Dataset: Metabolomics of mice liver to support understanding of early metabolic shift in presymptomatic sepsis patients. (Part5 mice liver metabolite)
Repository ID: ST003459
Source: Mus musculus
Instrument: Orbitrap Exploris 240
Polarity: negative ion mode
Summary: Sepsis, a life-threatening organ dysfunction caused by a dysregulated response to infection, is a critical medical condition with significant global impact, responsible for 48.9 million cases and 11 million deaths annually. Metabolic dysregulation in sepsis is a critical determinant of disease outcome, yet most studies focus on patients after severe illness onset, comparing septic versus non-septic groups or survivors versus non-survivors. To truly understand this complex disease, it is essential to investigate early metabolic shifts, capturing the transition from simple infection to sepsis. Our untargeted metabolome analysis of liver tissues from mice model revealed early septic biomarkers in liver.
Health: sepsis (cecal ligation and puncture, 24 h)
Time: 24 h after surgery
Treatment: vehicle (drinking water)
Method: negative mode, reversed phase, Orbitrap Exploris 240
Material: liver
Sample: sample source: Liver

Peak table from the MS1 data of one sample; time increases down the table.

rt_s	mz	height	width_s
331	262.018	7.2e4	3
331	557.155	6.9e4	3
331	309.983	6.5e4	3
331	766.040	6.2e4	3
331	306.028	6.1e4	3
331	429.978	6.1e4	3
331	185.947	6.0e4	6
331	157.931	5.8e4	6
331	461.159	5.8e4	3
331	301.988	5.8e4	3
331	272.048	5.8e4	3
331	290.057	4.9e4	3
331	302.080	4.8e4	3
331	322.998	4.8e4	3
331	503.152	4.7e4	3
331	465.984	4.5e4	3
331	316.018	4.4e4	3
331	508.010	4.0e4	3
331	453.954	3.8e4	5
331	473.988	3.7e4	3
331	378.008	3.4e4	3
331	543.971	3.2e4	3
332	386.005	2.1e5	3
332	375.977	1.7e5	4
332	385.032	1.7e5	5
332	309.013	1.5e5	4
332	316.038	1.4e5	3
332	349.868	9.3e4	52
332	357.226	8.4e4	3
332	375.003	6.4e4	4
332	377.973	5.2e4	3
332	367.945	4.0e4	3
332	609.913	3.8e4	4
332	399.083	3.5e4	3
333	365.948	8.3e4	3
333	482.124	2.2e5	3
333	504.106	7.1e4	3
333	332.172	5.8e4	3
334	288.937	1.8e5	3
334	467.933	1.7e5	3
334	291.942	1.6e5	3
334	301.970	1.4e5	3
334	550.111	1.2e5	3
334	312.951	1.1e5	3
334	355.000	1.1e5	3
334	455.932	1.1e5	3
334	254.976	1.1e5	3
334	290.934	1.0e5	3
334	377.989	9.8e4	3
334	299.919	8.9e4	7
334	300.962	8.8e4	3
334	367.961	8.7e4	3
334	318.010	7.9e4	3
334	321.972	7.9e4	3
334	117.056	7.0e4	3
334	324.914	6.7e4	3
334	630.866	6.4e4	3
334	306.999	6.4e4	3
334	426.930	5.6e4	3
334	326.912	5.5e4	3
334	147.045	5.0e4	3
334	351.005	4.3e4	3
334	251.950	3.8e4	3
334	445.904	3.6e4	3
334	308.007	3.3e4	3
334	232.059	3.3e4	4
335	376.981	2.0e5	3
335	422.987	9.5e4	3
335	366.953	8.1e4	3
335	158.908	5.9e4	8
335	228.960	3.4e4	24
335	311.943	3.3e4	3
335	358.976	3.2e4	3
335	187.861	1.9e5	14
335	164.836	1.7e5	78
335	170.833	1.5e5	66
335	256.955	1.1e5	64
335	247.112	9.2e4	2
335	174.829	4.5e4	56
335	298.835	4.4e4	58
337	197.902	2.1e5	36
337	91.912	7.0e4	59
337	199.805	5.8e4	17
337	258.146	3.5e4	3
338	304.097	2.2e5	4
338	197.808	1.7e5	13
338	195.811	1.1e5	37
338	257.819	1.0e5	36
338	293.885	9.0e4	12
338	189.870	7.5e4	35
338	153.913	6.4e4	36
338	185.875	5.1e4	12
338	366.130	4.7e4	3
338	101.934	4.7e4	5
338	136.902	3.8e4	15
340	293.114	9.7e4	3
340	279.135	1.2e5	3
340	228.846	1.1e5	13
340	267.074	9.7e4	3
340	388.173	4.9e4	3
341	143.865	3.3e4	82
342	275.880	5.8e4	58
342	223.840	4.3e4	15
342	221.842	1.9e5	57
342	255.822	9.4e4	35
342	265.851	7.5e4	56
342	133.907	6.6e4	3
343	246.098	9.7e4	3
344	209.834	1.9e5	13
344	244.130	1.8e5	3
344	187.873	1.0e5	13
344	511.793	9.8e4	42
344	223.902	8.8e4	55
344	199.899	8.8e4	37
344	165.844	7.6e4	13
344	283.856	7.5e4	13
344	146.931	4.2e4	7
344	171.879	3.7e4	11
345	161.850	2.1e5	13
345	219.863	1.5e5	35
345	129.867	1.3e5	14
345	123.902	1.3e5	48
345	213.873	8.8e4	34
345	119.908	8.8e4	4
345	236.929	8.1e4	59
345	279.905	8.0e4	6
345	252.916	8.0e4	29
345	289.934	6.7e4	6
345	242.888	6.0e4	13
345	240.872	5.9e4	14
345	265.890	5.5e4	8
345	285.853	4.5e4	13
345	159.897	4.0e4	12
345	145.881	3.8e4	8
345	163.897	3.6e4	4
345	134.895	3.5e4	4
345	157.863	3.5e4	30
345	142.914	3.4e4	4
345	169.907	3.4e4	41
345	275.918	3.3e4	27
346	185.884	4.7e4	59
346	143.884	4.6e4	14
346	309.857	3.6e4	32
347	301.026	3.8e4	3
348	317.020	1.8e5	3
348	88.040	1.5e5	3
348	378.945	9.3e4	3
348	288.067	8.8e4	3
348	380.942	8.3e4	3
348	272.023	8.2e4	3
348	329.998	8.1e4	3
348	318.029	7.2e4	3
348	304.996	7.2e4	3
348	417.953	6.3e4	3
348	365.975	5.6e4	3
348	286.091	5.5e4	3
348	259.130	4.9e4	3
348	402.980	3.7e4	3
348	385.008	3.7e4	3
348	386.015	3.5e4	3
349	235.109	1.5e5	3
349	382.101	5.0e4	3
349	98.907	4.6e4	51
349	247.112	4.5e4	3
349	259.816	3.9e4	35
351	187.109	1.7e5	3
351	221.093	1.2e5	3
351	494.790	8.2e4	76
351	549.235	5.1e4	3
352	465.787	9.7e4	35
352	656.715	9.0e4	28
352	293.885	8.9e4	39
352	123.878	8.0e4	35
352	346.047	7.9e4	3
352	336.018	5.6e4	3
352	371.230	4.9e4	3
352	611.717	4.3e4	19
352	496.790	4.2e4	27
353	498.785	3.9e4	35
354	466.793	3.8e4	51
355	252.830	3.2e4	26
356	257.913	8.3e4	61
356	497.237	8.2e4	3
356	212.882	5.5e4	51
356	358.198	3.8e4	3
357	229.156	1.9e5	3
357	374.172	1.1e5	3
357	453.786	7.3e4	57
357	263.866	3.4e4	51
357	146.935	3.2e4	85
358	133.907	7.7e4	5
358	678.278	8.7e4	2
360	407.157	6.6e4	3
361	245.114	1.8e5	3
361	227.104	1.7e5	3
362	582.191	9.6e4	3
362	300.193	6.8e4	3
362	242.852	5.1e4	70
363	227.140	3.7e4	11
364	233.097	1.8e5	3
